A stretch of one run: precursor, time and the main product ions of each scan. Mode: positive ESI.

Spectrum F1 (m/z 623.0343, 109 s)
415.979 68
457.997 32
477.989 40
540.010 100
623.035 52

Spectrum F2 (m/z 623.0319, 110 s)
455.993 47
477.990 62
540.002 100
558.023 43

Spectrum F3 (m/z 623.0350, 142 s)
393.968 54
477.989 52
540.009 100
558.023 46
623.034 68

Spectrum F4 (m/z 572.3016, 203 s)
70.060 79
84.040 24
84.075 27
129.100 100
140.068 26
157.095 25
185.090 33
203.100 73
216.134 51
231.099 66
240.132 32
313.185 34
345.175 22
442.229 38

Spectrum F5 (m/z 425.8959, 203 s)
70.060 48
86.092 24
110.068 100
112.083 23
115.083 19
129.099 17
191.110 15
199.105 21
215.138 62
221.103 24
227.104 16
253.163 27
381.226 59
399.235 35

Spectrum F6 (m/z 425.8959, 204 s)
70.060 42
72.075 15
86.091 13
102.050 13
110.067 100
112.082 22
197.128 22
199.105 19
215.139 47
227.103 15
253.162 14
267.111 16
381.224 47
399.234 25

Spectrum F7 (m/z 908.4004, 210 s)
204.096 8
213.088 5
223.106 13
224.108 4
251.103 18
270.106 9
380.148 31
383.199 4
398.163 12
416.178 100
417.183 15
529.264 9
530.274 4
908.401 7

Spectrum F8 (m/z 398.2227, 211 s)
86.091 44
110.067 100
167.091 15
178.132 8
195.085 11
199.178 5
223.153 7
224.114 20
234.098 10
251.153 6
252.109 30
253.109 6
337.200 21
365.194 17

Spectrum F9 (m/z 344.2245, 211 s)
72.076 11
84.075 40
86.092 46
128.105 12
129.099 100
155.117 9
157.130 9
173.127 73
182.129 11
201.120 10
228.135 18
228.172 12
299.208 12
341.223 13

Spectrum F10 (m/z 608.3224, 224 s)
70.060 22
86.092 32
129.100 39
130.047 32
147.073 51
159.090 100
169.130 17
170.051 19
173.127 51
185.088 15
217.082 20
234.106 51
254.112 14
315.182 25

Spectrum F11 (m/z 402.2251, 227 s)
70.060 32
86.092 61
110.067 11
113.067 11
115.084 13
120.077 22
128.102 13
129.099 11
173.126 100
185.101 35
203.102 30
237.134 44
254.161 61
259.153 17

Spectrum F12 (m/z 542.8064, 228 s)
70.060 43
74.055 18
84.076 19
86.092 100
120.078 32
129.101 41
136.072 20
183.147 38
197.126 22
199.179 34
203.101 86
211.141 24
226.156 19
231.095 37

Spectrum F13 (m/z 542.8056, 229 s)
70.060 32
84.076 25
86.092 100
102.051 24
120.077 52
129.099 32
183.149 42
185.090 16
199.180 36
203.102 38
226.154 17
231.098 40
249.123 17
326.173 17

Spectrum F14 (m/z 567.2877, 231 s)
70.059 13
84.040 10
86.094 13
110.068 59
111.068 6
120.078 100
129.099 12
136.073 56
215.138 53
235.114 6
239.114 7
244.094 11
283.145 13
361.241 6

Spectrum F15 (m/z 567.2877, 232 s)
70.060 18
86.092 15
102.049 7
103.048 7
110.067 55
120.077 100
121.080 16
136.073 54
137.077 7
215.137 47
216.139 8
244.091 13
253.165 6
283.142 14

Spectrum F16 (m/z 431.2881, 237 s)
70.060 5
84.077 7
86.091 82
87.096 5
110.060 5
110.069 7
113.068 5
120.077 13
129.097 12
173.126 100
174.129 7
199.180 6
201.123 27
231.169 11

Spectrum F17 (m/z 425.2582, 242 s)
70.060 28
84.077 32
86.091 40
101.066 20
129.098 100
145.094 44
157.132 31
167.079 21
173.090 14
185.092 15
260.144 28
260.198 13
268.131 22
286.138 15

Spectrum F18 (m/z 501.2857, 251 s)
70.060 23
86.091 54
102.050 10
110.067 100
115.084 11
120.077 11
129.098 21
169.133 22
197.126 12
215.135 10
267.110 11
381.224 25
399.238 20
470.310 13

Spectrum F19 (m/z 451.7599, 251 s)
70.060 13
86.092 35
113.066 10
120.079 10
173.127 100
174.131 9
185.100 23
201.125 9
237.135 20
254.161 32
259.153 12
373.238 12
384.205 9
401.229 18

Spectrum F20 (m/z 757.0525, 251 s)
70.059 9
72.075 9
86.091 24
136.073 9
187.106 100
188.110 13
213.161 8
237.138 8
244.131 9
288.122 9
288.156 39
300.155 12
532.327 35
533.325 12

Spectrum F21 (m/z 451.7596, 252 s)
70.060 18
86.092 36
113.067 8
128.103 9
173.127 100
174.129 9
185.100 19
195.111 10
237.134 22
254.161 44
302.172 12
373.236 11
384.205 9
401.231 14

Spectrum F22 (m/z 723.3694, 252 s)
72.075 17
86.091 39
136.073 17
185.163 100
198.085 12
202.082 13
213.158 33
242.111 12
243.133 12
285.120 15
303.129 12
368.159 22
386.168 18
629.335 16

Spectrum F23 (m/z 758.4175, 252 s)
70.057 5
72.075 5
84.075 5
86.092 21
171.114 5
173.092 9
187.107 100
188.111 9
201.087 7
288.119 4
288.157 11
357.144 11
452.227 5
527.318 4

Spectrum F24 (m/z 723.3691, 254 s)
70.059 19
72.075 47
86.092 80
129.099 18
136.072 47
185.163 100
213.158 43
242.112 18
267.117 22
285.119 22
368.155 35
499.196 20
517.208 22
629.332 24

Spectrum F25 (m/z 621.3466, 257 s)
70.060 59
86.091 100
104.049 45
110.067 69
120.078 52
129.101 83
136.069 46
181.058 36
213.161 36
215.136 50
217.084 44
245.078 60
313.154 37
477.988 47

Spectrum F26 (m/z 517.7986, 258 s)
84.039 32
84.075 26
86.091 30
102.051 30
120.077 100
121.082 19
129.099 80
173.126 97
177.101 18
185.128 17
201.085 57
201.123 49
361.223 17
499.326 21

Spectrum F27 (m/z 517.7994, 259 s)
84.040 20
84.076 34
86.091 26
90.050 24
102.051 30
120.077 100
129.099 48
173.127 90
174.130 12
177.100 16
201.086 47
201.122 45
228.133 11
228.171 13

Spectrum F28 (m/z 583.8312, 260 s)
84.040 32
84.076 32
86.092 67
129.100 57
183.075 32
186.122 32
200.101 58
212.102 100
214.118 30
226.118 27
299.174 25
325.153 26
325.186 36
413.213 34

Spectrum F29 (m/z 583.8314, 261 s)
84.040 25
84.076 35
86.092 100
89.066 24
101.067 40
129.098 88
186.122 46
200.101 31
212.102 99
214.115 26
226.119 50
297.157 27
325.186 40
386.178 27

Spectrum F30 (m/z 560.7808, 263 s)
70.060 14
72.075 15
84.039 15
86.091 28
136.072 25
185.090 15
213.084 23
223.108 100
224.111 15
251.104 49
270.108 16
287.136 25
380.145 36
398.168 27

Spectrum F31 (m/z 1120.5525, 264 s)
223.105 14
251.102 17
380.147 38
398.167 37
493.230 13
497.238 41
610.319 11
628.331 100
629.333 29
630.337 12
741.411 14
890.386 18
989.459 21
1120.554 23

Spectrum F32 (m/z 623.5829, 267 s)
85.078 8
86.091 19
101.066 8
120.077 8
129.098 25
159.088 15
197.129 9
215.137 9
230.115 12
231.123 9
239.151 8
477.991 10
540.005 8
622.027 100

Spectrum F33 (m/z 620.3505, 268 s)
70.059 36
86.092 94
120.077 57
129.100 100
159.084 43
169.095 28
183.150 46
230.117 41
231.101 42
245.078 27
267.120 27
455.986 29
477.997 27
540.009 46

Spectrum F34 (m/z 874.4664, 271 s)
70.060 14
183.149 18
211.142 10
212.102 31
298.173 11
331.179 9
350.145 7
359.172 18
411.270 6
422.241 8
447.191 16
464.215 100
465.220 30
674.350 25

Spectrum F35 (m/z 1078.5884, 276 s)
212.101 44
297.157 19
297.191 23
325.151 31
325.188 35
438.237 45
453.248 45
524.285 27
624.339 12
641.363 100
642.372 37
649.333 12
762.415 30
763.420 11

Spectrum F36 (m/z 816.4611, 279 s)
86.091 21
159.089 25
202.078 16
272.177 100
297.157 35
300.173 30
315.166 37
400.257 18
428.256 18
483.236 15
501.245 24
586.331 21
596.319 18
816.462 20

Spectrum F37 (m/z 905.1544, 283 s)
70.059 21
86.091 33
130.048 29
147.075 43
217.083 32
234.107 100
256.129 39
298.156 23
315.179 24
430.231 39
527.297 24
555.289 21
701.346 40
903.445 28

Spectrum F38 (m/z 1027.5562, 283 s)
86.098 6
204.088 5
384.209 6
1027.558 100

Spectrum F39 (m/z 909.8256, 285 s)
86.092 46
129.099 21
130.048 28
147.075 45
169.095 23
173.089 18
201.087 28
216.096 18
234.107 100
238.118 32
256.128 25
369.215 20
430.231 30
715.363 23

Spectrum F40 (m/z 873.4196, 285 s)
86.092 19
158.046 15
231.060 15
273.073 21
360.100 11
388.100 80
389.100 22
473.190 39
501.182 100
502.184 20
572.222 98
573.224 22
643.263 31
644.266 10

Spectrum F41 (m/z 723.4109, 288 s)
72.075 22
84.076 18
86.092 74
101.066 26
120.076 18
129.099 32
184.106 18
186.121 17
187.142 37
212.102 100
325.188 25
547.780 19
556.785 21
644.264 21

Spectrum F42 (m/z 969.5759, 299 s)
169.132 16
197.126 17
227.174 16
316.166 24
324.228 19
388.098 52
473.189 19
501.181 85
547.291 85
548.290 22
572.221 100
573.225 20
643.255 72
743.410 21

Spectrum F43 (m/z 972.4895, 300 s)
86.092 16
227.178 10
231.058 10
388.098 51
473.190 26
501.184 70
502.187 12
547.286 13
572.220 100
573.224 20
574.231 7
643.260 54
644.263 19
756.341 10

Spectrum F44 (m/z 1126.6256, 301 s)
237.135 2
302.157 2
384.205 3
678.394 3
702.390 3
1027.547 2
1126.626 100

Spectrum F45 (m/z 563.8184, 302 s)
70.060 22
86.091 100
118.083 23
120.078 28
173.126 69
185.099 31
197.127 48
225.121 25
237.133 62
254.161 74
302.171 44
312.155 33
373.236 21
384.204 17

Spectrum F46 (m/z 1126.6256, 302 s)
237.131 2
302.176 1
384.205 2
449.236 2
678.403 3
797.458 1
1027.562 2
1028.561 3
1126.626 100

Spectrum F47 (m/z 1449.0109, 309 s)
361.224 7
421.218 5
438.234 20
517.277 5
535.288 23
536.291 10
614.329 17
615.338 8
632.336 20
633.334 6
729.395 100
730.402 51
731.394 8
876.458 13

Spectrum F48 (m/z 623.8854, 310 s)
70.060 8
86.092 8
127.082 7
129.099 15
157.102 8
171.110 8
187.142 36
215.138 9
226.154 9
475.992 8
495.337 7
540.007 12
558.010 7
622.031 100

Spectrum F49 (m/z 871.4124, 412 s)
119.087 5
123.040 6
197.076 6
269.135 7
329.155 5
335.150 4
437.194 100
438.202 21
439.200 5
453.168 22
454.165 15
455.171 6
455.223 8
459.220 9

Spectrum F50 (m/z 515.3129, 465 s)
86.091 5
104.103 54
146.980 22
183.070 3
313.274 29
415.228 5
459.249 100
460.252 24
478.328 4

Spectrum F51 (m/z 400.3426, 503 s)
81.067 6
85.023 100
91.051 6
123.038 5
144.096 8
283.267 8
341.266 7
400.344 43

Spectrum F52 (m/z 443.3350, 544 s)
123.037 5
137.054 2
181.081 3
181.123 3
223.091 3
237.105 2
237.148 3
295.154 3
315.131 2
443.335 100

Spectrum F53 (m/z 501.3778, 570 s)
97.062 5
123.038 11
123.077 4
137.057 4
195.096 4
223.090 3
253.139 6
501.377 100

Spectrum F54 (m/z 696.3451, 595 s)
123.036 5
137.056 5
184.073 5
209.080 8
237.106 5
337.025 9
393.088 15
525.181 10
581.240 49
582.249 14
637.316 18
638.312 10
659.290 100
660.294 26

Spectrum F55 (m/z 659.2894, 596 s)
123.037 10
137.058 4
165.089 3
167.062 3
179.071 5
181.081 4
279.115 3
313.162 4
339.177 4
361.266 3
383.163 4
582.258 4
639.318 5
659.288 100

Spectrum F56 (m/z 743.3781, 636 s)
123.039 16
137.053 12
181.083 13
184.071 100
197.077 7
211.090 6
223.093 8
255.118 10
279.119 7
313.161 6
325.164 6
341.154 10
353.164 6
605.556 9

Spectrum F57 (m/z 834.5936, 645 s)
123.039 10
184.072 68
209.080 8
224.237 11
236.237 100
237.240 15
254.248 16
255.120 8
264.270 63
282.278 13
462.469 8
474.461 12
492.478 41
493.483 15

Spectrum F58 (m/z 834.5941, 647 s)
123.037 13
137.052 9
146.979 5
184.072 100
193.081 6
195.098 8
223.093 7
224.234 11
236.237 56
237.233 10
254.248 11
264.270 27
492.481 23
493.484 8

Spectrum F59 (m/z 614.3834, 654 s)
123.036 10
137.054 9
138.053 66
168.063 24
181.082 9
186.075 15
204.084 13
209.080 9
252.267 17
264.270 100
265.274 24
282.280 16
313.160 12
329.160 13

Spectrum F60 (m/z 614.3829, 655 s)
123.037 22
126.051 15
138.051 65
144.064 13
168.064 20
181.081 11
193.082 9
195.099 8
204.086 9
237.110 8
255.119 12
264.269 100
265.276 17
282.279 18

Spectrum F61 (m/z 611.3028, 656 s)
123.039 20
126.052 16
137.053 23
138.052 66
168.066 18
181.081 12
186.073 14
209.072 11
251.125 15
252.272 13
264.267 100
282.280 12
307.152 16
325.160 12

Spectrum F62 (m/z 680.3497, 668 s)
223.051 10
271.207 5
279.115 11
335.177 6
453.123 8
509.187 22
510.192 7
565.250 9
621.312 6
643.293 100
644.298 22

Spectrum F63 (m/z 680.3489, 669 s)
123.038 5
184.071 15
197.077 5
223.049 5
271.205 6
279.116 11
335.179 8
453.121 9
509.186 26
510.192 8
565.252 9
621.310 6
643.294 100
644.297 26

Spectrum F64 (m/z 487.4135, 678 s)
81.065 4
111.111 5
123.039 16
123.079 6
137.052 5
165.049 6
165.087 5
193.082 5
197.078 4
209.080 8
223.092 8
281.135 4
485.395 12
487.413 100

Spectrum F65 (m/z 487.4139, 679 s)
81.066 4
97.063 3
109.097 3
123.039 12
123.077 5
179.104 4
181.084 4
193.081 3
197.105 5
209.076 3
237.111 4
265.101 4
485.393 7
487.412 100

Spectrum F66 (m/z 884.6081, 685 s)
123.039 2
137.055 1
181.083 2
183.060 1
184.070 2
195.096 1
197.081 2
211.090 1
295.155 1
365.102 1
437.226 1
441.209 1
722.563 1
884.607 100

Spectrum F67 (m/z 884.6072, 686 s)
123.038 2
137.053 1
179.064 1
184.073 1
193.081 1
195.095 1
209.077 1
235.132 1
251.119 1
271.120 1
367.217 1
419.185 1
423.230 1
884.607 100

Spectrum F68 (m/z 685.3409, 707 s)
123.039 23
179.064 14
181.086 12
184.072 100
197.079 14
209.079 13
223.096 12
237.105 13
255.121 20
295.149 15
313.167 12
323.148 15
329.157 15
385.180 13

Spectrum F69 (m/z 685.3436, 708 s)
123.038 28
137.053 28
181.081 18
183.058 12
184.072 100
197.078 15
209.079 16
237.111 20
251.124 12
253.106 16
255.117 19
311.150 14
325.160 13
385.187 12

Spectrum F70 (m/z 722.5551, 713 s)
121.098 7
123.038 20
137.056 14
179.065 8
184.073 57
195.099 8
197.078 7
209.073 10
255.119 7
266.282 7
361.273 30
364.258 8
381.182 8
722.557 100

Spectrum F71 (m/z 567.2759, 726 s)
121.059 17
123.038 37
193.082 15
209.075 14
237.107 17
255.120 13
282.279 82
283.282 18
299.302 20
307.151 13
309.165 13
310.309 100
311.313 23
327.336 16

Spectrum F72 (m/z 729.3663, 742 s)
123.038 23
137.058 12
184.071 100
193.080 12
195.099 14
197.076 17
209.076 16
237.109 15
255.121 23
295.151 12
329.165 11
339.292 12
413.179 12
727.581 14

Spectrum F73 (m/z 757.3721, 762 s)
123.038 27
137.054 18
165.050 12
181.082 22
184.072 100
193.082 9
195.096 10
197.079 17
209.077 11
235.130 10
255.121 15
311.152 9
329.158 12
399.206 12

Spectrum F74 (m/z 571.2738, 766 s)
121.058 23
123.038 100
137.055 50
179.066 26
181.085 29
195.098 29
209.077 25
221.116 26
255.117 23
267.121 21
293.139 25
313.159 34
329.157 20
569.488 21

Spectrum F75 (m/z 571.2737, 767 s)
123.036 100
137.054 62
181.080 79
193.080 45
195.096 61
211.095 42
237.110 43
253.104 59
255.119 48
267.126 55
311.147 51
313.164 53
329.160 43
569.498 45

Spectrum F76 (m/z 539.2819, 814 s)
123.038 12
137.054 5
181.085 4
195.097 3
223.094 4
237.108 7
251.123 4
279.118 4
281.295 12
282.280 100
283.283 22
284.286 3
295.154 4
299.303 11

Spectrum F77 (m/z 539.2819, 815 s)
121.059 4
123.038 17
177.086 4
179.064 4
181.084 8
223.093 6
237.106 5
267.119 4
279.119 4
281.297 14
282.279 100
283.283 19
295.151 6
299.308 10

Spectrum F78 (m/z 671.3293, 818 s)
121.059 22
123.038 100
137.054 49
181.083 44
183.061 24
193.083 26
195.097 19
197.077 18
209.077 32
223.092 17
237.109 24
251.125 17
255.119 46
329.158 22

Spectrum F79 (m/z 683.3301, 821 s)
123.038 100
137.054 37
179.062 26
181.082 44
183.060 26
193.082 30
195.103 30
209.077 43
323.147 28
381.190 26
385.189 27
439.208 27
495.269 34
551.338 29

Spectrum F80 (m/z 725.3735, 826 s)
123.037 7
137.054 6
193.083 7
195.095 4
209.078 8
255.122 11
295.152 4
307.149 4
365.195 5
367.176 4
369.190 4
685.437 100
686.440 40
687.440 10

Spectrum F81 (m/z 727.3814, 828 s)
123.038 30
137.055 20
181.082 18
184.070 10
193.084 10
195.101 15
197.075 12
237.108 11
253.105 12
255.122 13
295.153 10
313.165 10
685.436 100
686.436 37

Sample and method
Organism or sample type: Homo sapiens
Instrument: maXis
Preparation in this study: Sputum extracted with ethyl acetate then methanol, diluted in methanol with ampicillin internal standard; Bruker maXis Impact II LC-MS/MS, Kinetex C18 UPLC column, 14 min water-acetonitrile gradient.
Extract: ethyl acetate and methanol
Material: sputum
Clinical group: cystic fibrosis
Method: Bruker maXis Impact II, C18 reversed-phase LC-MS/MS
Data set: Longitudinal CF Sputum Samples
Keywords: Cystic Fibrosis
